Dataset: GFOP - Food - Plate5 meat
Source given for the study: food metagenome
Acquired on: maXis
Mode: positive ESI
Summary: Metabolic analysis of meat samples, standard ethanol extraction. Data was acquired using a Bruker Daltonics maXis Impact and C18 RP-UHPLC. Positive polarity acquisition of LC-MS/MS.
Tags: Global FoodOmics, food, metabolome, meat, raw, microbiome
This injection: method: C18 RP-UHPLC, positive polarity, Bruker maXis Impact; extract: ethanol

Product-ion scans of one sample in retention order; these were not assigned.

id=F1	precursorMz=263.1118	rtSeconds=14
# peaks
[80.9465, 4.1] [90.0554, 11.6]
[114.0639, 8.9] [118.0878, 7.0]
[122.0708, 10.7] [132.0761, 100.0]
[133.0814, 5.4] [136.0479, 11.5]
[144.0497, 8.3] [146.0914, 10.9]
[152.0216, 28.9] [154.0601, 8.9]
[176.0402, 5.4] [263.1138, 18.2]
$$$$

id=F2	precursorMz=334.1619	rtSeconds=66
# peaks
[86.0975, 5.1] [105.0328, 23.3]
[128.0361, 10.5] [149.0599, 100.0]
[150.0614, 8.4] [155.0840, 5.6]
[187.1083, 5.1]
$$$$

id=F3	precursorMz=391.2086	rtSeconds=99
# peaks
[116.0723, 6.6] [144.0669, 5.7]
[164.1057, 7.4] [170.1229, 4.7]
[194.1210, 7.4] [212.1292, 10.4]
[216.1219, 4.3] [229.1568, 5.0]
[230.1383, 100.0] [231.1448, 8.2]
[307.1658, 24.2] [308.1657, 5.5]
[355.1850, 22.6] [373.1977, 10.4]
$$$$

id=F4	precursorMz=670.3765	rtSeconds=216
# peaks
[254.1477, 4.1] [458.2237, 18.0]
[459.2297, 11.1] [540.0088, 13.2]
[622.0293, 100.0] [623.0311, 34.2]
$$$$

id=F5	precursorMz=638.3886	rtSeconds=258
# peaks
[96.0819, 4.3] [124.1119, 100.0]
[125.1169, 7.9] [142.1247, 10.2]
[147.1196, 4.2] [238.1469, 6.2]
[239.1539, 6.4] [440.3129, 4.3]
[458.3307, 21.3] [460.3447, 11.9]
[461.3456, 5.1] [476.3384, 8.8]
[477.3362, 4.2] [638.3934, 53.5]
$$$$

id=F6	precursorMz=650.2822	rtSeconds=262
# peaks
[311.0798, 9.6] [333.0647, 100.0]
[334.0685, 21.5] [335.0598, 20.7]
[336.0651, 4.6] [337.1031, 78.4]
[338.1096, 28.0] [339.1245, 4.1]
[385.0525, 5.7]
$$$$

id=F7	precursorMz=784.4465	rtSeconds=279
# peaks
[124.1123, 83.9] [125.1157, 8.4]
[127.0376, 3.7] [145.0487, 8.2]
[238.1450, 8.4] [374.2673, 6.1]
[442.3323, 40.8] [443.3346, 12.8]
[444.3460, 15.5] [445.3494, 3.8]
[460.3428, 24.2] [461.3432, 6.9]
[784.4488, 100.0]
$$$$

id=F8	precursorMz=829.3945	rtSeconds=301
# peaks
[146.0607, 7.5] [250.1562, 69.4]
[251.1577, 17.4] [293.1294, 6.3]
[329.1484, 5.2] [338.1913, 10.5]
[356.2033, 10.7] [363.0902, 21.3]
[365.1064, 13.3] [475.2095, 5.0]
[667.3289, 22.5] [668.3328, 7.6]
[723.3514, 6.6] [829.3876, 100.0]
$$$$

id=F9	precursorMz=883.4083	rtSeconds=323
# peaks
[279.0389, 15.6] [321.0499, 9.0]
[489.2583, 8.7] [579.2495, 8.6]
[639.3203, 14.8] [639.8216, 9.5]
[678.3182, 9.3] [678.8241, 8.7]
[712.3487, 100.0] [712.8514, 78.1]
[713.3539, 58.0] [713.8578, 22.9]
[714.3505, 9.8] [883.4039, 31.5]
$$$$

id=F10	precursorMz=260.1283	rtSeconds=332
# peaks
[131.0009, 11.8] [145.0297, 56.2]
[147.0435, 11.3] [149.0147, 8.8]
[163.0404, 16.5] [167.0244, 10.8]
[175.0392, 100.0] [260.1297, 20.4]
$$$$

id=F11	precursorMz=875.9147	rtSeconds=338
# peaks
[279.0381, 13.0] [321.0491, 8.8]
[489.2474, 8.9] [560.2288, 10.3]
[631.3237, 13.0] [670.3232, 11.1]
[670.8230, 9.4] [704.3528, 100.0]
[704.8541, 68.9] [705.3551, 44.4]
[705.8627, 18.2] [706.3596, 11.4]
[751.3281, 8.2] [875.9125, 15.1]
$$$$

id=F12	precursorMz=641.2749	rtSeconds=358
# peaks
[127.0375, 5.0] [200.0445, 5.5]
[263.0605, 43.7] [344.0863, 100.0]
[345.0868, 10.5] [381.0726, 6.9]
[398.1949, 11.9] [479.2221, 36.4]
[479.7262, 14.8] [488.2233, 9.0]
[525.1168, 5.1] [560.2502, 9.1]
[560.7479, 6.5] [641.2722, 55.1]
$$$$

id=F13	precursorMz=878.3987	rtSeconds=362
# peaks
[308.1265, 100.0] [309.1297, 18.8]
[326.1367, 10.5]
$$$$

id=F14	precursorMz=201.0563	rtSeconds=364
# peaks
[115.0542, 100.0] [116.0603, 4.5]
[143.0482, 27.6] [144.0523, 4.5]
[155.0591, 4.0] [159.0443, 5.1]
[171.0440, 8.7] [201.0529, 16.6]
$$$$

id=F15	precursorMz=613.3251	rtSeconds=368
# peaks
[137.0594, 75.0] [138.0620, 8.3]
[182.1546, 6.3] [286.1450, 11.0]
[306.2105, 12.2] [308.1263, 100.0]
[309.1301, 19.2] [320.1271, 6.2]
[328.1891, 38.6] [329.1909, 6.0]
$$$$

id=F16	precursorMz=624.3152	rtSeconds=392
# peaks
[112.0756, 11.5] [169.0644, 5.2]
[197.0600, 4.1] [199.0752, 5.6]
[227.0705, 53.4] [228.0740, 7.4]
[312.1599, 100.0] [313.1634, 19.0]
[540.0069, 9.8] [622.0293, 100.0]
$$$$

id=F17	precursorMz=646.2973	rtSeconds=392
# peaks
[334.1425, 100.0] [335.1450, 20.2]
[337.1057, 18.5] [352.1533, 6.6]
$$$$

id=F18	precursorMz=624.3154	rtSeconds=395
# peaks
[112.0760, 14.2] [169.0645, 6.5]
[197.0601, 4.2] [199.0753, 6.2]
[227.0708, 53.8] [228.0741, 7.6]
[312.1601, 100.0] [313.1633, 20.4]
[540.0065, 8.2] [622.0292, 90.5]
$$$$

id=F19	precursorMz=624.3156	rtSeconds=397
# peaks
[112.0759, 13.6] [227.0705, 28.0]
[312.1599, 47.6] [313.1627, 9.4]
[540.0062, 9.8] [622.0289, 100.0]
$$$$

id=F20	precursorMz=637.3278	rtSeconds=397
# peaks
[112.0760, 20.3] [161.0594, 7.8]
[165.1146, 20.5] [169.0664, 4.5]
[199.0759, 5.3] [227.0706, 37.5]
[228.0738, 6.9] [312.1596, 68.5]
[313.1646, 15.7] [326.1752, 100.0]
[327.1786, 22.1]
$$$$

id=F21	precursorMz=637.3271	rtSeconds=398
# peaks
[112.0753, 22.5] [161.0578, 8.1]
[165.1142, 17.0] [169.0651, 9.7]
[188.0928, 11.2] [227.0714, 38.5]
[228.0720, 9.5] [312.1609, 62.0]
[313.1636, 9.7] [326.1759, 100.0]
[327.1771, 25.1] [337.2754, 24.4]
[361.2722, 7.3] [556.3045, 11.0]
$$$$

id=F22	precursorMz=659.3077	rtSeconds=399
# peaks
[326.1702, 5.3] [334.1435, 34.3]
[337.1074, 25.9] [338.1730, 22.7]
[348.1584, 100.0] [349.1594, 9.5]
[361.2717, 18.8] [437.2031, 5.6]
[580.3002, 7.3] [628.3187, 6.7]
$$$$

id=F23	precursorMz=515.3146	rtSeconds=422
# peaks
[86.0952, 7.2] [104.1063, 39.6]
[146.9822, 19.3] [184.0748, 9.4]
[240.1011, 4.0] [313.2744, 28.3]
[419.2581, 4.6] [459.2504, 100.0]
[460.2518, 13.4] [478.3279, 6.3]
$$$$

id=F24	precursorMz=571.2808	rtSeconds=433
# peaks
[112.0761, 21.0] [184.0735, 100.0]
[192.1017, 27.5] [201.0558, 17.1]
[225.0538, 9.8] [310.1450, 24.2]
[336.1598, 16.8] [338.1399, 28.0]
[345.1144, 9.9] [373.1063, 23.1]
[401.1053, 12.7] [458.1975, 21.0]
[486.1910, 72.9] [487.1934, 27.3]
$$$$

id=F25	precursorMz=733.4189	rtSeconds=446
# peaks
[184.0744, 34.2] [378.2042, 100.0]
[379.2086, 26.1]
$$$$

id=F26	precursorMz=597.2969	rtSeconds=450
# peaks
[112.0752, 5.0] [135.0446, 6.8]
[166.0859, 87.6] [167.0874, 7.8]
[184.0733, 100.0] [192.1009, 7.8]
[201.0539, 12.8] [227.0736, 7.2]
[286.1417, 10.0] [312.1645, 4.1]
[399.1238, 4.7] [512.2118, 11.9]
[513.2133, 4.1]
$$$$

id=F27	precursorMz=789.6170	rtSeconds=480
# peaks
[184.0736, 100.0] [185.0770, 8.6]
[406.2356, 72.1] [407.2393, 19.5]
[605.5507, 5.9]
$$$$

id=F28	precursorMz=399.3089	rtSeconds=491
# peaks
[175.0151, 23.6] [231.0773, 6.5]
[319.1939, 2.3] [331.2195, 1.9]
[337.2015, 4.6] [338.2055, 1.5]
[355.2166, 1.6] [399.3085, 100.0]
$$$$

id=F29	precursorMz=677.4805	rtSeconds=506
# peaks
[133.0872, 2.0] [184.0737, 28.0]
[675.4448, 2.0] [677.4807, 100.0]
$$$$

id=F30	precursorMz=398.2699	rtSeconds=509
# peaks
[86.0973, 13.6] [98.0973, 12.4]
[112.0762, 7.0] [131.0467, 6.1]
[135.0445, 100.0] [136.0489, 7.4]
[138.0905, 7.9] [145.0636, 5.0]
[157.0687, 4.5] [161.0647, 6.1]
[276.2343, 20.6] [313.1786, 16.7]
[337.2083, 10.4] [398.2688, 88.6]
$$$$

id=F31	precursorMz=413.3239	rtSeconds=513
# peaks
[86.0980, 1.4] [123.0450, 1.7]
[131.0472, 2.1] [135.0442, 18.6]
[136.0479, 2.1] [161.0611, 1.9]
[184.0714, 2.2] [311.2015, 1.3]
[337.2068, 2.3] [339.1948, 3.4]
[340.1930, 1.2] [357.2222, 1.7]
[411.2743, 1.4] [413.3243, 100.0]
$$$$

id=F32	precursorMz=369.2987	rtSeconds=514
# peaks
[125.0008, 5.7] [184.0742, 24.0]
[185.0754, 4.2] [264.2700, 10.9]
[265.2736, 5.2] [266.2753, 3.7]
[369.2983, 100.0]
$$$$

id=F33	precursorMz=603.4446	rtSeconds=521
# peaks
[184.0750, 3.2] [265.2589, 2.8]
[599.4474, 3.8] [600.4521, 65.1]
[601.4554, 21.5] [603.4443, 100.0]
$$$$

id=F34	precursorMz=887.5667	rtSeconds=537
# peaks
[184.0762, 4.3] [203.1811, 5.6]
[267.2675, 5.1] [283.0192, 13.5]
[341.3066, 31.7] [342.3099, 9.9]
[627.5353, 100.0] [628.5379, 46.9]
[629.5473, 8.2]
$$$$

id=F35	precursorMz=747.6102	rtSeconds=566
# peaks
[184.0734, 100.0] [185.0767, 13.3]
[186.0783, 4.8] [361.2740, 10.4]
[387.2906, 10.7] [603.5343, 4.1]
[744.5832, 5.3]
$$$$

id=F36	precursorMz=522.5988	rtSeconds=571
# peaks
[184.0728, 18.5] [185.0790, 2.1]
[270.3112, 1.9] [381.3290, 2.1]
[520.5925, 2.7] [522.5980, 100.0]
$$$$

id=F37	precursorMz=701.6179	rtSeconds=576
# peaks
[184.0737, 100.0] [185.0781, 4.7]
[279.2690, 4.3] [339.2896, 47.8]
[340.2923, 11.8] [364.2625, 6.3]
[384.3245, 14.1] [385.3326, 5.2]
[401.3531, 7.2] [561.5254, 4.9]
[665.5992, 5.6]
$$$$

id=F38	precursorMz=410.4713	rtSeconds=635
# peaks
[125.0012, 5.8] [140.9830, 4.3]
[163.0139, 10.8] [174.9921, 4.2]
[184.0725, 8.9] [189.0045, 6.1]
[410.4715, 100.0]
$$$$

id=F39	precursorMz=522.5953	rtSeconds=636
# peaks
[184.0734, 10.7] [270.3156, 3.8]
[271.3189, 1.4] [381.3285, 1.2]
[382.3331, 1.4] [520.5784, 5.8]
[522.5982, 100.0]
$$$$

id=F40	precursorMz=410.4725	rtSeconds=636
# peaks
[124.9992, 4.8] [143.0040, 2.6]
[157.0155, 3.6] [163.0070, 3.8]
[170.9956, 2.6] [176.9845, 2.9]
[181.0174, 2.6] [184.0741, 3.4]
[189.0075, 3.9] [410.4741, 100.0]
$$$$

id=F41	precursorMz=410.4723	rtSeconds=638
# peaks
[125.0018, 2.9] [163.0158, 7.4]
[184.0753, 9.0] [189.0079, 2.8]
[410.4744, 100.0]
$$$$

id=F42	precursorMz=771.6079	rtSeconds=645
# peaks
[184.0734, 100.0] [185.0769, 10.7]
[341.3055, 8.0] [627.5355, 25.4]
[628.5391, 11.5] [768.5843, 4.8]
$$$$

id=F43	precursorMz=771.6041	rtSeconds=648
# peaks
[184.0736, 100.0] [185.0770, 11.6]
[341.3049, 6.1] [627.5359, 18.2]
[628.5388, 10.9] [768.5860, 4.4]
$$$$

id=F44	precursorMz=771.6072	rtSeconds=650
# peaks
[184.0735, 100.0] [185.0767, 9.9]
[341.3066, 6.1] [627.5347, 20.9]
[628.5392, 11.9] [768.5851, 5.1]
$$$$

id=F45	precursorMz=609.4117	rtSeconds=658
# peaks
[264.2702, 15.1] [265.2789, 5.5]
[282.2796, 7.0] [311.3154, 5.6]
[389.2524, 5.2] [609.4141, 100.0]
$$$$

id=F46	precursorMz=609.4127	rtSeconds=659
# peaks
[264.2680, 8.2] [313.1969, 8.6]
[609.4110, 100.0]
$$$$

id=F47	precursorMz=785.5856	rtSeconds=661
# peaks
[146.9818, 18.7] [184.0734, 100.0]
[185.0769, 4.7] [577.5206, 4.2]
[599.5016, 6.5] [723.4937, 8.8]
[729.4874, 6.5] [782.5667, 13.2]
[783.5716, 8.8]
$$$$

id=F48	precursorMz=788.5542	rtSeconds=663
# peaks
[146.9812, 6.7] [184.0735, 100.0]
[185.0781, 9.1] [729.4845, 14.9]
[730.4879, 5.1] [785.5887, 4.3]
[786.5982, 5.1] [788.5536, 10.3]
$$$$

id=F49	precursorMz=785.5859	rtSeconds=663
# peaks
[146.9818, 15.8] [184.0736, 100.0]
[185.0767, 4.8] [599.5051, 6.5]
[723.4938, 9.7] [729.4819, 8.3]
[782.5654, 14.6] [783.5724, 7.2]
$$$$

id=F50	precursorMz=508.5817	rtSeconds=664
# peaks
[506.5282, 12.4] [506.5703, 8.6]
[508.5821, 100.0]
$$$$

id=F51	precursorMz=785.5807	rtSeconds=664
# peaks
[146.9820, 18.6] [184.0734, 100.0]
[185.0777, 5.2] [577.5176, 5.1]
[599.5027, 8.9] [723.4915, 7.9]
[724.4979, 4.6] [729.4807, 8.2]
[782.5668, 12.6] [783.5705, 7.2]
$$$$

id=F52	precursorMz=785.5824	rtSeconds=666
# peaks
[146.9813, 18.3] [184.0732, 100.0]
[185.0770, 5.1] [599.5024, 8.2]
[723.4935, 9.7] [724.4980, 4.3]
[729.4807, 8.5] [782.5668, 15.0]
[783.5715, 7.0]
$$$$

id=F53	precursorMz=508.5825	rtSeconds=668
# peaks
[226.2165, 3.3] [254.2473, 16.4]
[271.2721, 5.3] [282.2790, 15.1]
[506.5577, 5.6] [508.5803, 100.0]
$$$$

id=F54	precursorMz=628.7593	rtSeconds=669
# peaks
[389.2495, 6.5] [447.2958, 4.7]
[467.3040, 7.8] [505.3328, 9.0]
[585.5333, 6.2] [621.4266, 4.9]
[628.7588, 100.0]
$$$$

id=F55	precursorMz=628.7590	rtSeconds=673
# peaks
[313.1993, 3.5] [409.2694, 4.6]
[438.7898, 5.9] [447.2968, 5.5]
[496.3331, 3.3] [505.3272, 4.7]
[525.8611, 3.9] [628.7609, 100.0]
$$$$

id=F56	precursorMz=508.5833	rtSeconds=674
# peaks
[135.0009, 3.8] [256.2990, 4.7]
[282.2857, 4.0] [506.5323, 7.8]
[508.5823, 100.0]
$$$$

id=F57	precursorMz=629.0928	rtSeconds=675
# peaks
[628.0727, 32.7] [628.4091, 19.4]
[628.6832, 4.4] [628.7574, 100.0]
[629.0949, 98.3] [629.4305, 55.9]
[629.5696, 7.2]
$$$$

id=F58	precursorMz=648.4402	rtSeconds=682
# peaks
[252.2699, 19.1] [264.2683, 100.0]
[265.2731, 20.9] [282.2803, 18.0]
[337.1035, 5.6] [467.3018, 5.7]
[505.3339, 4.6] [632.6279, 11.5]
[648.4408, 62.9]
$$$$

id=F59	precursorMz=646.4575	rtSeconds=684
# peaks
[175.1334, 4.3] [252.2735, 9.0]
[264.2697, 100.0] [265.2705, 8.4]
[282.2811, 21.6] [337.1054, 4.8]
[438.2933, 4.3] [496.3421, 4.4]
[632.0966, 4.7] [632.6309, 7.2]
[643.7768, 4.9]
$$$$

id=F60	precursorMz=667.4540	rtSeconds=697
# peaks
[438.2823, 7.0] [447.2994, 6.2]
[651.7632, 5.9] [667.4528, 100.0]
$$$$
